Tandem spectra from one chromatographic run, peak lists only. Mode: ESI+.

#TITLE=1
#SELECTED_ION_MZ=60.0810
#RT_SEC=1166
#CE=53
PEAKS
{60.045, 0.081}
{60.056, 0.010}
{60.081, 1.000}
$$$$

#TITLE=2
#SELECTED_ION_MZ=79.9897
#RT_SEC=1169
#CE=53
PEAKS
{69.629, 0.772}
{73.530, 1.000}
$$$$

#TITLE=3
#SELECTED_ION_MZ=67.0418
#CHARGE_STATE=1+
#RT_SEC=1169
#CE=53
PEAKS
{53.100, 0.746}
{55.683, 0.750}
{56.309, 0.765}
{57.796, 1.000}
{58.887, 0.887}
$$$$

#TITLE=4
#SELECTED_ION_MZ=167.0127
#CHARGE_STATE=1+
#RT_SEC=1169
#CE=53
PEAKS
{50.413, 0.787}
{53.686, 0.836}
{56.037, 0.871}
{58.233, 0.784}
{68.209, 0.846}
{70.749, 0.754}
{81.614, 1.000}
{113.702, 0.975}
{115.296, 0.968}
{136.766, 0.976}
$$$$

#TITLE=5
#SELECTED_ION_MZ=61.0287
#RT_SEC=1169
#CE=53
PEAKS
{53.000, 0.177}
{61.029, 1.000}
$$$$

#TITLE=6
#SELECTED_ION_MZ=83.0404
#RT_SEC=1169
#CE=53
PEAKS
{51.500, 0.865}
{54.777, 0.894}
{63.881, 0.848}
{70.596, 0.957}
{80.242, 1.000}
$$$$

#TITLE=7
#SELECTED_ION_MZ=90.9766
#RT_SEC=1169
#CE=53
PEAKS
{59.943, 0.676}
{73.085, 1.000}
{77.941, 0.700}
$$$$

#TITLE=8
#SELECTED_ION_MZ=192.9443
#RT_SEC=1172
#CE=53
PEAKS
{60.374, 0.787}
{87.531, 0.940}
{101.385, 0.867}
{108.275, 0.858}
{117.788, 0.888}
{128.897, 1.000}
{146.878, 0.865}
{160.627, 0.939}
{165.345, 0.953}
{190.779, 0.843}
$$$$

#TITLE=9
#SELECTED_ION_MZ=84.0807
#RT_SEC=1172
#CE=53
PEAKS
{56.050, 0.205}
{84.081, 1.000}
$$$$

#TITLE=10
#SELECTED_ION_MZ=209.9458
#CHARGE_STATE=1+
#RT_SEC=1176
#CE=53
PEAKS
{60.198, 0.979}
{92.184, 0.916}
{116.797, 1.000}
{135.662, 0.980}
{161.076, 0.936}
{181.064, 0.968}
$$$$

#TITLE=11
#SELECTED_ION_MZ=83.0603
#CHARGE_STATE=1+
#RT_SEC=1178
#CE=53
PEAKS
{79.293, 1.000}
$$$$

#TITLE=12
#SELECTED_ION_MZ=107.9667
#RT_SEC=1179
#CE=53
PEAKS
{56.390, 0.770}
{74.768, 0.713}
{87.164, 1.000}
{105.011, 0.927}
$$$$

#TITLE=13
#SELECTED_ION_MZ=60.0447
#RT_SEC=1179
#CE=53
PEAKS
{60.045, 0.090}
{60.056, 0.012}
{60.081, 1.000}
$$$$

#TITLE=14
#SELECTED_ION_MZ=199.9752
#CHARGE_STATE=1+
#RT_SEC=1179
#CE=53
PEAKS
{56.703, 0.574}
{89.978, 0.638}
{90.977, 1.000}
$$$$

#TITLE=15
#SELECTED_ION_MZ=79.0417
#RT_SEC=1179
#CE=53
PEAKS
{50.978, 0.042}
{52.019, 1.000}
{63.998, 0.148}
{66.745, 0.062}
{68.765, 0.053}
$$$$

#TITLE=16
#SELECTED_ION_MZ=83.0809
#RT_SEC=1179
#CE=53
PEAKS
{53.988, 0.848}
{62.986, 1.000}
{63.095, 0.801}
{68.901, 0.886}
{72.982, 0.740}
{74.065, 0.827}
{74.096, 0.970}
{76.873, 0.732}
{78.910, 0.857}
{79.062, 0.951}
$$$$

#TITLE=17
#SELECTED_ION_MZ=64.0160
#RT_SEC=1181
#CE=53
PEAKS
{53.777, 0.394}
{53.803, 0.394}
{64.018, 1.000}
$$$$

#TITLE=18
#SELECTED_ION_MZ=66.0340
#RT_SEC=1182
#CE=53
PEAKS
{53.655, 0.032}
{56.501, 0.035}
{66.034, 1.000}
$$$$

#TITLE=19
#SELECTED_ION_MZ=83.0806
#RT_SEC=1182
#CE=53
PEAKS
{59.049, 0.683}
{76.275, 1.000}
$$$$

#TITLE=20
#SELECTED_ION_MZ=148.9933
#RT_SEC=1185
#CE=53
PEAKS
{56.474, 0.778}
{83.702, 0.803}
{104.585, 0.862}
{125.603, 1.000}
{145.147, 0.948}
{147.057, 0.848}
$$$$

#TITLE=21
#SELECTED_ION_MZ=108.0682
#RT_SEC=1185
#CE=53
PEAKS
{58.988, 0.677}
{63.000, 0.773}
{88.918, 1.000}
$$$$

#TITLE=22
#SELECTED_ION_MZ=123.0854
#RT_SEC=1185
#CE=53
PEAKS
{80.050, 0.149}
{95.061, 0.115}
{95.068, 0.086}
{123.086, 1.000}
$$$$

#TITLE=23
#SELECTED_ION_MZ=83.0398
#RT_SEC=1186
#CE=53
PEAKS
{50.278, 0.967}
{53.814, 1.000}
{59.345, 0.951}
{69.947, 0.996}
{70.402, 0.982}
$$$$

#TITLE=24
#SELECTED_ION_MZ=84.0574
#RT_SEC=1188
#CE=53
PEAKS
{53.073, 0.551}
{56.050, 0.614}
{84.056, 1.000}
$$$$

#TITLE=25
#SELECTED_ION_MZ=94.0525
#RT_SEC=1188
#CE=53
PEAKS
{52.019, 1.000}
{65.928, 0.509}
{68.036, 0.562}
{81.435, 0.906}
$$$$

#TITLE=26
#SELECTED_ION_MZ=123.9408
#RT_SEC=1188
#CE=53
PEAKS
{59.068, 1.000}
{63.899, 0.541}
{77.091, 0.991}
$$$$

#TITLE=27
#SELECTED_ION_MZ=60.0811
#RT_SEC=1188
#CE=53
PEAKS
{60.045, 0.082}
{60.056, 0.012}
{60.081, 1.000}
$$$$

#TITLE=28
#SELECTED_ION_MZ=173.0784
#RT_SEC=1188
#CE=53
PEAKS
{69.332, 0.299}
{173.078, 1.000}
$$$$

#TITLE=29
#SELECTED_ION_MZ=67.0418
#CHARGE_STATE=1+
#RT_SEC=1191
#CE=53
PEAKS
{56.564, 1.000}
$$$$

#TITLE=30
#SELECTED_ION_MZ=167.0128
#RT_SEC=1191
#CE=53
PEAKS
{56.965, 1.000}
{60.982, 0.871}
{70.035, 0.901}
{92.002, 0.992}
$$$$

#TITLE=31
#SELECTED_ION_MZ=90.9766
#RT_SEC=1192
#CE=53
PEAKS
{56.896, 0.522}
{58.428, 0.433}
{73.084, 1.000}
{78.280, 0.460}
{80.661, 0.511}
$$$$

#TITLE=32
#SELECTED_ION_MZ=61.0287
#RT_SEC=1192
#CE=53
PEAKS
{61.029, 0.390}
{61.040, 0.424}
{61.084, 1.000}
{61.087, 0.210}
$$$$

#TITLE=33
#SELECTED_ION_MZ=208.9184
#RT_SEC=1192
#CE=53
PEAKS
{50.079, 1.000}
{51.510, 0.674}
{52.730, 0.734}
{68.598, 0.724}
{74.479, 0.741}
{79.389, 0.829}
{84.960, 0.995}
{175.770, 0.943}
$$$$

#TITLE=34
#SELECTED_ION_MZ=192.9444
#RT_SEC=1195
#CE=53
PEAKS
{58.708, 0.767}
{59.906, 0.803}
{62.590, 0.822}
{65.867, 0.853}
{77.922, 0.792}
{84.635, 0.888}
{108.354, 0.792}
{143.903, 1.000}
$$$$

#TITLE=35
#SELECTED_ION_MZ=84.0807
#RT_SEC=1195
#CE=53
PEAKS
{81.013, 0.238}
{84.081, 1.000}
$$$$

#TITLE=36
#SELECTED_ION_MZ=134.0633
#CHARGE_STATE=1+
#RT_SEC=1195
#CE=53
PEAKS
{57.802, 0.191}
{62.377, 0.223}
{64.635, 0.210}
{66.565, 0.201}
{67.607, 0.230}
{70.434, 0.237}
{88.022, 0.337}
{92.002, 0.355}
{111.618, 0.243}
{134.063, 1.000}
$$$$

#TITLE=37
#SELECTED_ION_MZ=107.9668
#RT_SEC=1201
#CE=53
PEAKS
{51.612, 0.861}
{71.767, 0.897}
{71.813, 0.854}
{88.290, 0.832}
{99.402, 1.000}
$$$$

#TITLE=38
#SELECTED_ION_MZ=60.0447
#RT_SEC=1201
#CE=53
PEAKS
{60.045, 0.079}
{60.056, 0.016}
{60.081, 1.000}
$$$$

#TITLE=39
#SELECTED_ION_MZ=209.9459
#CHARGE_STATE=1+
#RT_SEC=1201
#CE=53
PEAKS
{53.296, 0.601}
{63.832, 0.729}
{63.843, 0.678}
{67.628, 0.624}
{74.770, 0.637}
{123.695, 0.729}
{130.175, 0.911}
{155.797, 0.855}
{164.140, 0.750}
{195.037, 1.000}
$$$$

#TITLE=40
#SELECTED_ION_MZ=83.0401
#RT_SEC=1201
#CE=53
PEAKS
{52.882, 0.892}
{59.510, 0.802}
{62.383, 1.000}
{64.270, 0.826}
{67.343, 0.847}
{77.478, 0.837}
$$$$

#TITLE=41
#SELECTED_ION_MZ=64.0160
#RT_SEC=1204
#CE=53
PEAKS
{52.799, 0.536}
{55.817, 0.508}
{58.216, 0.544}
{64.019, 1.000}
$$$$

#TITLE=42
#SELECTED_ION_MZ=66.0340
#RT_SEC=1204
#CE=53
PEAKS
{52.018, 0.033}
{66.034, 1.000}
$$$$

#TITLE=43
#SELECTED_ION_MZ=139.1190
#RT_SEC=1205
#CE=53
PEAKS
{51.604, 0.484}
{55.374, 0.579}
{56.258, 0.450}
{74.800, 0.517}
{77.028, 0.642}
{92.110, 1.000}
$$$$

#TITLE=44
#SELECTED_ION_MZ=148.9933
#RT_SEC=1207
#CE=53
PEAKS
{60.280, 0.953}
{84.027, 1.000}
$$$$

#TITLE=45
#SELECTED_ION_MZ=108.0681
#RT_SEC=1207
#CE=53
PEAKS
{61.178, 0.804}
{63.000, 0.788}
{63.584, 0.732}
{64.410, 0.744}
{67.042, 1.000}
{67.353, 0.758}
{76.738, 0.758}
{78.495, 0.686}
{83.938, 0.866}
$$$$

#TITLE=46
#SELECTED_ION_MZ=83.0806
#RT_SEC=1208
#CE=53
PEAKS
{55.541, 0.770}
{58.862, 0.853}
{61.651, 1.000}
{72.884, 0.969}
{73.309, 0.989}
{77.119, 0.852}
$$$$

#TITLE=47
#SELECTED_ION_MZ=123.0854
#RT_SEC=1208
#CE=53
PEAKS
{80.049, 0.144}
{95.061, 0.118}
{110.920, 0.084}
{123.086, 1.000}
$$$$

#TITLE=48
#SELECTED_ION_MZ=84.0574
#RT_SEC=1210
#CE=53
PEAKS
{61.991, 0.776}
{84.056, 1.000}
$$$$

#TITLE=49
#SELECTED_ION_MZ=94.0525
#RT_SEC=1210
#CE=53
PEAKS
{52.019, 1.000}
{69.318, 0.465}
{70.303, 0.426}
{92.003, 0.561}
$$$$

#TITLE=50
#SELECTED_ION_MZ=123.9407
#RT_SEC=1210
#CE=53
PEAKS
{59.068, 0.371}
{60.955, 0.413}
{77.091, 1.000}
$$$$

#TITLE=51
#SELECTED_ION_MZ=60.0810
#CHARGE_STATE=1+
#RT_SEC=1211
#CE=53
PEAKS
{60.045, 0.073}
{60.056, 0.009}
{60.081, 1.000}
$$$$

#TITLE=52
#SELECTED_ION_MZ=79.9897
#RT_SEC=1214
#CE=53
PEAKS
{59.263, 0.906}
{59.373, 1.000}
{77.777, 0.905}
{78.464, 0.951}
$$$$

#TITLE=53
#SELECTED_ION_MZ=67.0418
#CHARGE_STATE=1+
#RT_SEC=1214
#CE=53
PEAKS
{51.700, 0.777}
{53.180, 0.686}
{61.030, 1.000}
$$$$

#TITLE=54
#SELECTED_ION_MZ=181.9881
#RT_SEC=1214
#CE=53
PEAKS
{57.935, 0.211}
{85.076, 0.307}
{140.994, 0.235}
{141.114, 1.000}
$$$$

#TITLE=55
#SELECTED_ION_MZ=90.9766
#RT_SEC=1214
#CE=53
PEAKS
{50.016, 0.637}
{52.576, 0.495}
{55.432, 0.586}
{57.682, 0.472}
{64.464, 0.587}
{73.084, 1.000}
{76.124, 0.750}
{86.360, 0.698}
$$$$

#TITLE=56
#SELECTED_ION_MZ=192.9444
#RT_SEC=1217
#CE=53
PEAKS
{51.598, 0.700}
{64.975, 0.769}
{68.202, 0.863}
{80.861, 0.836}
{92.003, 0.944}
{123.767, 1.000}
{138.247, 0.988}
{164.292, 0.979}
{164.895, 0.973}
$$$$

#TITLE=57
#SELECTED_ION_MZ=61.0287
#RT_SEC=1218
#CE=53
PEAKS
{50.461, 0.314}
{53.803, 0.286}
{61.029, 1.000}
$$$$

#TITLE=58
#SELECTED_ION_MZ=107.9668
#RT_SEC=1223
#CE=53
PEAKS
{52.009, 0.975}
{57.657, 0.893}
{59.377, 0.942}
{62.057, 0.999}
{69.141, 1.000}
$$$$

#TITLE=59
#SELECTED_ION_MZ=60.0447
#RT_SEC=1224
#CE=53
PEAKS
{60.045, 0.074}
{60.056, 0.013}
{60.081, 1.000}
$$$$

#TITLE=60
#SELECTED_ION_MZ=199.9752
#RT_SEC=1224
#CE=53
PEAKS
{56.246, 0.827}
{57.548, 0.753}
{61.614, 0.751}
{90.833, 0.848}
{90.977, 0.890}
{121.584, 0.905}
{148.402, 1.000}
{152.785, 0.955}
$$$$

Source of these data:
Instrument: Thermo Q Exactive Orbitrap
Run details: run type: blank
Study: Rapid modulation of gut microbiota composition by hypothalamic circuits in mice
